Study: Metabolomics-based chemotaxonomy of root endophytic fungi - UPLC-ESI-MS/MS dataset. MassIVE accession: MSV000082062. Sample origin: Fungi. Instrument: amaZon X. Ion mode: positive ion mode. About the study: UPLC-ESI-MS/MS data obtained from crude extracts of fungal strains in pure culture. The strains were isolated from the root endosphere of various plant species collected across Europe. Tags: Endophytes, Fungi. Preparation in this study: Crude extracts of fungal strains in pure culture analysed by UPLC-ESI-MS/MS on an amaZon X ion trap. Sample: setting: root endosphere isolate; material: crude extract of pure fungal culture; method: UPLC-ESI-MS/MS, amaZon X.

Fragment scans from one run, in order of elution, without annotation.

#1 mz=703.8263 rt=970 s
  569.3064 | 999
  418.9814 | 950
  684.4323 | 324
  263.0030 | 247
  503.1195 | 239
  701.3618 | 225
  420.0977 | 188
  577.3330 | 174
  570.1937 | 173
  646.5533 | 141
  350.0174 | 136
  477.0842 | 126
  701.5275 | 119
  420.9761 | 94
  615.2729 | 86
  667.7744 | 85
  396.9594 | 83
  563.2845 | 82
  284.8860 | 78
  570.5825 | 78
  685.0402 | 76
  475.2407 | 76

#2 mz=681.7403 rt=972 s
  663.4019 | 999
  338.2138 | 892
  561.2402 | 693
  679.5605 | 669
  537.1876 | 538
  543.2559 | 455
  661.6115 | 408
  314.2205 | 403
  545.1754 | 394
  661.9360 | 379
  298.9622 | 371
  664.3088 | 365
  663.0869 | 361
  491.1731 | 340
  623.0258 | 337
  635.4224 | 320
  438.0842 | 262
  631.3043 | 254
  538.3229 | 252
  378.1208 | 249
  296.1702 | 247
  398.0693 | 246

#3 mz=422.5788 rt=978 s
  336.1359 | 999
  337.1257 | 250
  134.0756 | 161
  350.1351 | 140
  148.0458 | 125
  322.0874 | 103
  338.1401 | 65
  351.1034 | 43
  296.0994 | 32

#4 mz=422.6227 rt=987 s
  336.1165 | 999
  337.0934 | 328
  322.1479 | 135
  148.0399 | 133
  350.1215 | 89
  351.1513 | 80
  134.0491 | 79
  296.0769 | 31

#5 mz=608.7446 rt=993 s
  327.0643 | 999
  502.4144 | 840
  590.3765 | 731
  282.9908 | 559
  551.1162 | 490
  567.3683 | 487
  229.0219 | 475
  590.5193 | 452
  354.8984 | 443
  436.2093 | 410
  325.0578 | 391
  258.8970 | 388
  226.8039 | 380
  574.3973 | 351
  461.1149 | 346
  566.9592 | 334
  589.3673 | 317
  241.0215 | 270
  529.0547 | 264
  549.3406 | 261
  171.9904 | 257
  561.2094 | 249

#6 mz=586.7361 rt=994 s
  530.2528 | 999
  474.1612 | 674
  475.1820 | 265
  531.2435 | 240

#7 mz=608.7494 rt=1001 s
  606.3396 | 999
  591.2998 | 516
  354.8427 | 453
  590.3511 | 345
  310.9533 | 333
  373.0308 | 303
  327.0705 | 298
  551.3096 | 297
  497.1413 | 259
  452.2028 | 210
  459.9599 | 210
  474.0634 | 207
  565.2407 | 205
  296.1785 | 205
  434.2147 | 194
  235.0222 | 190
  562.3030 | 177
  552.2382 | 176
  588.5927 | 167
  430.1468 | 161
  495.0782 | 160
  414.9088 | 156

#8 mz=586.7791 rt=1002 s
  530.2520 | 999
  474.1677 | 827
  475.1679 | 349
  531.2469 | 270
  371.1269 | 78

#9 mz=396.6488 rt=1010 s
  340.2415 | 999
  130.1691 | 731
  341.1960 | 181
  284.0611 | 72
  377.0725 | 72
  131.1189 | 50
  269.0864 | 37
  214.1611 | 30

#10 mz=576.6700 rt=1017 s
  558.5202 | 999
  296.2014 | 794
  559.5026 | 463
  314.2008 | 233
  297.2086 | 168
  280.2115 | 57
  513.3571 | 55
  513.0603 | 41
  320.9549 | 36

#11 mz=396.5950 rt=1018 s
  340.2224 | 999
  311.1201 | 821
  130.0931 | 760
  341.2601 | 312
  251.1090 | 245
  378.0690 | 232
  379.0963 | 225
  376.8243 | 204
  232.1154 | 160
  283.0822 | 156
  309.0510 | 141
  380.0068 | 134
  352.3104 | 131
  195.0531 | 116
  297.1780 | 114
  270.0229 | 113
  377.3743 | 111
  173.1158 | 105
  269.0852 | 102
  367.0218 | 95
  376.2091 | 86
  377.1140 | 85

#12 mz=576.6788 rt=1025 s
  296.1873 | 999
  558.4907 | 893
  559.5024 | 393
  314.2330 | 256
  297.1655 | 126
  280.0974 | 68
  513.2944 | 59
  315.2660 | 48
  303.0472 | 48
  321.0111 | 35
  556.4305 | 32

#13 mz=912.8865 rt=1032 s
  841.4486 | 999
  842.4305 | 437
  869.4891 | 420
  894.5181 | 317
  870.4814 | 193
  697.2950 | 170
  501.1083 | 151
  895.4610 | 146
  483.0526 | 134
  868.5056 | 128
  840.5655 | 102
  484.0494 | 93
  851.4819 | 93
  839.4583 | 93
  679.2811 | 92
  823.4278 | 77
  744.3667 | 71
  698.2919 | 62
  609.2806 | 55
  770.4305 | 46
  680.2764 | 46
  485.0884 | 43

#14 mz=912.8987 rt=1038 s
  841.4517 | 999
  842.4277 | 481
  869.4887 | 414
  894.4706 | 244
  870.4674 | 213
  483.0891 | 136
  697.2925 | 131
  895.5015 | 118
  501.1096 | 108
  868.5610 | 96
  679.2592 | 91
  823.4045 | 91
  484.1237 | 77
  839.5381 | 74
  744.3721 | 73
  824.4691 | 72
  851.4295 | 69
  609.2576 | 65
  698.2706 | 57
  769.3778 | 56
  876.4635 | 54
  840.4578 | 52

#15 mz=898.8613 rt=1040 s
  827.4482 | 999
  828.4127 | 466
  855.4503 | 337
  880.4854 | 298
  856.4387 | 217
  683.2335 | 156
  881.4406 | 106
  854.4590 | 95
  809.4243 | 94
  665.2288 | 86
  825.4991 | 79
  826.4769 | 68
  837.4136 | 59
  469.0311 | 54
  483.0900 | 47
  878.4882 | 47
  730.3564 | 46
  582.1668 | 46
  862.3934 | 44
  810.4725 | 40
  684.2939 | 39
  638.1973 | 39

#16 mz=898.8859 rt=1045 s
  827.4246 | 999
  828.4102 | 541
  855.4343 | 317
  880.4671 | 234
  856.4385 | 158
  683.2501 | 146
  881.4016 | 118
  854.4395 | 99
  809.4293 | 94
  483.0865 | 79
  825.5259 | 72
  484.0544 | 69
  862.4091 | 66
  665.2104 | 65
  810.4373 | 56
  837.4233 | 55
  469.1061 | 52
  826.5633 | 52
  487.0715 | 48
  471.0157 | 45
  596.1495 | 45
  501.0504 | 44

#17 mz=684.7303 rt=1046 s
  428.8527 | 999
  429.8437 | 287
  666.6144 | 274
  354.8874 | 248
  667.5760 | 85
  668.3881 | 81
  664.3246 | 80
  268.7913 | 71
  324.6620 | 59
  392.9041 | 58
  355.8372 | 56
  636.4785 | 53
  361.0329 | 49
  668.1462 | 48
  665.5071 | 45
  359.8288 | 44
  573.7720 | 39
  664.5156 | 33
  586.9607 | 32
  682.4627 | 32
  683.2057 | 31
  587.3722 | 31

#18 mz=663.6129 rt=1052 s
  607.3070 | 999
  551.2310 | 934
  552.2020 | 391
  608.3716 | 217
  495.0338 | 215
  496.1497 | 166
  495.2077 | 124
  549.1964 | 87
  607.9857 | 65
  336.0359 | 51
  449.1312 | 49
  523.3657 | 46
  605.7159 | 42
  581.6189 | 37
  646.2014 | 31
  619.5015 | 31

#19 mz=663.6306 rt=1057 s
  551.2396 | 999
  607.3202 | 994
  495.1062 | 350
  608.2985 | 303
  552.1962 | 281
  496.1127 | 199
  336.0169 | 101
  550.1085 | 63
  621.2271 | 36
  549.2173 | 33
  643.5983 | 32

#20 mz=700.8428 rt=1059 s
  682.6387 | 999
  683.6154 | 484
  664.6226 | 167
  665.6575 | 95
  646.4864 | 38
  282.1967 | 34
  681.3621 | 34
  647.5121 | 33
  601.4795 | 33
  634.5975 | 32
  306.2006 | 31

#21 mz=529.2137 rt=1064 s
  457.9619 | 999
  483.0213 | 975
  483.9728 | 273
  481.0341 | 196
  458.9008 | 179
  455.0395 | 163
  413.0587 | 150
  455.9738 | 136
  340.9126 | 112
  438.9687 | 98
  412.0260 | 86
  481.9515 | 81
  471.8975 | 81
  410.9132 | 77
  213.9586 | 72
  464.9822 | 68
  386.8160 | 64
  434.9597 | 59
  274.7406 | 56
  467.7200 | 56
  450.9287 | 55
  411.7743 | 54

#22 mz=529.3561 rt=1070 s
  457.9747 | 999
  483.0278 | 712
  458.9518 | 318
  340.8463 | 317
  481.0286 | 315
  483.9771 | 251
  455.9718 | 197
  439.0385 | 127
  411.9130 | 98
  410.8048 | 86
  410.9778 | 79
  341.2872 | 70
  341.7693 | 63
  327.0071 | 59
  387.0226 | 56
  310.7409 | 50
  212.0529 | 50
  455.1290 | 47
  441.0844 | 46
  482.6838 | 45
  329.8353 | 45
  501.1468 | 45

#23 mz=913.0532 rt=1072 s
  841.4781 | 999
  842.4844 | 459
  869.5305 | 309
  894.5035 | 305
  870.4864 | 243
  483.0894 | 152
  697.2991 | 128
  868.5605 | 126
  501.0968 | 117
  484.0576 | 99
  895.5178 | 97
  823.3541 | 96
  843.4729 | 94
  744.3857 | 85
  840.5118 | 82
  839.4088 | 79
  876.4857 | 64
  852.4822 | 63
  695.3217 | 62
  871.3720 | 58
  472.0077 | 50
  792.4341 | 49

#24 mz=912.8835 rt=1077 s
  841.4455 | 999
  842.3867 | 412
  894.4932 | 204
  869.4553 | 197
  895.4536 | 158
  868.4371 | 130
  870.4699 | 128
  501.0983 | 93
  484.0913 | 85
  694.2508 | 81
  596.1449 | 80
  679.2681 | 79
  823.5254 | 78
  604.2584 | 71
  812.3593 | 69
  840.4373 | 67
  483.1109 | 62
  653.1317 | 62
  634.3141 | 59
  699.2524 | 59
  824.4870 | 54
  715.2411 | 49

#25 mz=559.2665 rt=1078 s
  480.9887 | 999
  455.9812 | 860
  527.1084 | 698
  488.9485 | 507
  513.0713 | 493
  487.8401 | 299
  527.9923 | 240
  494.9004 | 230
  525.2375 | 230
  504.2140 | 223
  501.3723 | 222
  499.7734 | 216
  454.9528 | 213
  511.2294 | 203
  463.1783 | 200
  511.9274 | 192
  326.1469 | 188
  541.2095 | 177
  409.0934 | 176
  531.4727 | 175
  453.4708 | 175
  503.9423 | 172

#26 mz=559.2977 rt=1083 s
  455.9559 | 999
  481.0790 | 957
  496.0531 | 677
  526.9895 | 641
  487.9914 | 568
  482.0321 | 552
  455.0352 | 404
  501.7327 | 376
  513.0065 | 348
  514.1353 | 324
  499.8735 | 317
  505.6548 | 315
  479.9910 | 310
  425.8072 | 295
  453.0704 | 289
  517.0525 | 283
  554.0219 | 272
  501.2728 | 268
  505.1165 | 244
  502.7743 | 237
  439.2719 | 235
  500.9202 | 234

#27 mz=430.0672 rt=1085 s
  412.0851 | 999
  309.9648 | 307
  413.1181 | 280
  394.0840 | 177
  410.0839 | 103
  214.0115 | 74
  401.8698 | 69
  366.0287 | 60
  310.9611 | 55
  252.1159 | 51
  381.8074 | 47
  383.9805 | 46
  358.1075 | 42
  404.3830 | 39
  405.8470 | 36
  395.0255 | 35
  168.0415 | 30

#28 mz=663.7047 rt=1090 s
  551.2186 | 999
  607.3385 | 945
  495.1351 | 432
  552.2035 | 359
  608.3525 | 340
  496.0750 | 136
  647.3645 | 72
  449.0641 | 44
  549.2080 | 37
  440.0526 | 34
  551.7498 | 33
  602.0529 | 33
  648.3376 | 32
  493.7429 | 31
  499.7455 | 30

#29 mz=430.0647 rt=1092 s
  412.0664 | 999
  309.9753 | 348
  413.0739 | 246
  394.1031 | 197
  402.0112 | 109
  406.1797 | 105
  239.9105 | 95
  311.1072 | 88
  384.0125 | 81
  169.9694 | 77
  395.1566 | 63
  214.0495 | 57
  214.9937 | 55
  381.7732 | 54
  410.1804 | 53
  340.0491 | 51
  349.9982 | 47
  421.3030 | 43
  292.0032 | 42
  404.2232 | 38
  357.7722 | 38
  411.0254 | 36

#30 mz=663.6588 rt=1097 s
  551.2035 | 999
  607.3044 | 848
  552.2273 | 428
  608.3405 | 396
  495.1363 | 287
  647.4122 | 206
  496.1277 | 206
  549.2588 | 52
  550.2427 | 46
  470.7208 | 39
  544.0219 | 31
  331.9280 | 31

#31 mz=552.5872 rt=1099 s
  361.7543 | 999
  520.2168 | 976
  492.7618 | 709
  529.0841 | 554
  347.9328 | 530
  533.6937 | 530
  503.9288 | 466
  359.6886 | 456
  496.8240 | 410
  493.2952 | 395
  270.2404 | 358
  499.8006 | 351
  473.5530 | 338
  502.5238 | 323
  505.4279 | 322
  492.0576 | 300
  471.7739 | 294
  500.3728 | 291
  513.8345 | 268
  490.4355 | 254
  534.9907 | 250
  495.4609 | 247

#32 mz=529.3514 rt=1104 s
  457.9639 | 999
  482.9825 | 621
  484.0586 | 257
  468.8998 | 223
  480.9869 | 193
  458.9085 | 191
  340.8342 | 179
  341.3065 | 164
  470.0974 | 160
  454.9998 | 153
  330.6782 | 135
  453.0266 | 133
  454.1155 | 121
  486.0560 | 121
  483.2834 | 118
  411.9057 | 114
  482.1382 | 108
  511.1780 | 105
  455.9918 | 104
  212.9279 | 104
  483.5915 | 103
  509.0039 | 98

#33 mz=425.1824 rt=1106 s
  310.0580 | 999
  403.4290 | 384
  407.2517 | 282
  310.9510 | 250
  337.9924 | 205
  404.9227 | 182
  403.0822 | 158
  389.7418 | 142
  383.9387 | 136
  406.1625 | 126
  419.4594 | 110
  325.8966 | 108
  215.1469 | 106
  403.8423 | 105
  401.9586 | 100
  226.8082 | 81
  400.3351 | 78
  400.7140 | 62
  240.8964 | 57
  378.8659 | 57
  308.0872 | 53
  313.0523 | 49

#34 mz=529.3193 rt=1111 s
  340.9198 | 999
  482.8899 | 766
  457.8837 | 716
  481.9891 | 615
  504.9902 | 569
  484.0878 | 462
  458.9820 | 456
  468.0316 | 403
  469.9112 | 283
  461.4651 | 278
  341.9199 | 270
  486.9906 | 267
  487.9593 | 250
  410.9150 | 242
  411.9391 | 232
  340.1776 | 221
  493.7722 | 209
  500.5844 | 205
  416.0529 | 197
  428.2096 | 196
  481.0148 | 182
  483.1147 | 177

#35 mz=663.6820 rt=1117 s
  551.2281 | 999
  607.3320 | 982
  552.2111 | 369
  495.1672 | 288
  608.3179 | 265
  647.4377 | 184
  549.1797 | 112
  496.0239 | 102
  496.3173 | 55
  524.1782 | 45
  648.3871 | 42
  328.1157 | 39
  648.1516 | 37
  635.1569 | 36
  550.8773 | 35

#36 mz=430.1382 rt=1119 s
  412.0751 | 999
  310.0437 | 565
  413.1461 | 284
  384.0117 | 150
  402.6900 | 114
  311.0143 | 107
  313.0727 | 92
  401.8402 | 88
  394.0257 | 83
  410.7422 | 74
  409.2728 | 73
  284.9901 | 67
  402.0013 | 62
  365.8744 | 61
  171.0219 | 59
  406.2432 | 57
  403.7844 | 55
  308.1783 | 50
  384.9849 | 49
  317.0720 | 49
  402.3758 | 47
  411.1821 | 38

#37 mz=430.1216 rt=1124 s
  412.0678 | 999
  310.0161 | 608
  310.9481 | 220
  413.0865 | 187
  383.9274 | 171
  239.9887 | 130
  410.0796 | 114
  403.6516 | 103
  301.9595 | 83
  371.7717 | 82
  394.0733 | 78
  340.0021 | 64
  341.0217 | 64
  267.9692 | 59
  405.7953 | 57
  406.3619 | 54
  253.9561 | 49
  145.8343 | 48
  213.9616 | 47
  384.6506 | 47
  406.7844 | 46
  214.9280 | 44

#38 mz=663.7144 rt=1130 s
  551.1956 | 999
  607.3353 | 964
  495.1910 | 389
  552.2091 | 319
  608.1810 | 173
  496.0484 | 116
  600.1176 | 75
  645.2552 | 70
  563.5822 | 55
  458.9248 | 47
  470.7058 | 47
  647.2905 | 46
  560.1471 | 44
  617.0246 | 43
  608.4277 | 38
  187.9596 | 34
  637.5822 | 34
  644.9283 | 34
  646.3342 | 33
  335.9906 | 32
  617.6157 | 32
  395.1780 | 31

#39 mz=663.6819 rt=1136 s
  607.3416 | 999
  551.1996 | 672
  495.1723 | 367
  552.2321 | 337
  608.2845 | 294
  647.3636 | 144
  398.0383 | 81
  496.1164 | 61
  644.9119 | 41
  555.1174 | 41
  496.3575 | 39
  590.5267 | 38
  599.8661 | 37
  335.9601 | 36
  618.2097 | 34
  550.2097 | 33
  590.2416 | 33
  253.8342 | 32
  333.9693 | 31
  549.2820 | 30

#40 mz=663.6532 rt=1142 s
  607.3284 | 999
  551.1746 | 817
  552.1870 | 320
  608.2645 | 277
  495.1478 | 179
  496.0979 | 175
  494.7444 | 53
  608.4490 | 45

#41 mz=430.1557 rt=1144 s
  412.1162 | 999
  413.0843 | 441
  410.0696 | 158
  214.0163 | 138
  309.8989 | 90
  395.0679 | 90
  394.0929 | 77
  366.0433 | 59
  164.0219 | 59
  409.6798 | 47
  402.8392 | 45
  393.2408 | 45
  284.0525 | 44
  161.0524 | 36
  267.9595 | 35
  189.0840 | 34
  401.9598 | 32
  411.7731 | 31

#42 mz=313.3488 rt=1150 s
  123.0283 | 999
  257.1746 | 630
  159.0972 | 488
  121.0217 | 425
  139.1474 | 424
  137.0354 | 403
  218.9278 | 327
  256.2405 | 255
  141.0838 | 232
  165.1773 | 229
  238.8660 | 204
  108.9582 | 134
  296.2093 | 134
  125.0482 | 95
  111.0517 | 72
  102.9895 | 67
  258.1727 | 44

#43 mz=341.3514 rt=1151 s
  285.1225 | 999
  127.1158 | 890
  125.0318 | 856
  123.1083 | 793
  109.0623 | 660
  137.0946 | 638
  267.0842 | 484
  200.0843 | 353
  169.1113 | 299
  103.0155 | 253
  172.9590 | 220
  165.0843 | 78
  189.0787 | 72
  121.0170 | 62

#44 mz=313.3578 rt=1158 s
  123.0202 | 999
  257.1706 | 785
  136.9904 | 782
  109.0951 | 603
  219.1238 | 453
  256.7717 | 398
  295.1466 | 394
  220.9904 | 343
  222.1157 | 297
  153.0844 | 293
  126.0761 | 293
  165.0523 | 284
  187.9907 | 181
  157.1150 | 177

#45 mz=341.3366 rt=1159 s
  109.1020 | 999
  111.0321 | 742
  165.0837 | 474
  160.0219 | 466
  312.1473 | 413
  285.1707 | 356
  286.1780 | 353
  137.1508 | 342
  123.1015 | 338
  143.0473 | 335
  304.2815 | 330
  267.0530 | 275
  265.0508 | 199
  120.9886 | 190
  179.1150 | 183
  135.0204 | 93
  150.8390 | 77
  312.9557 | 33
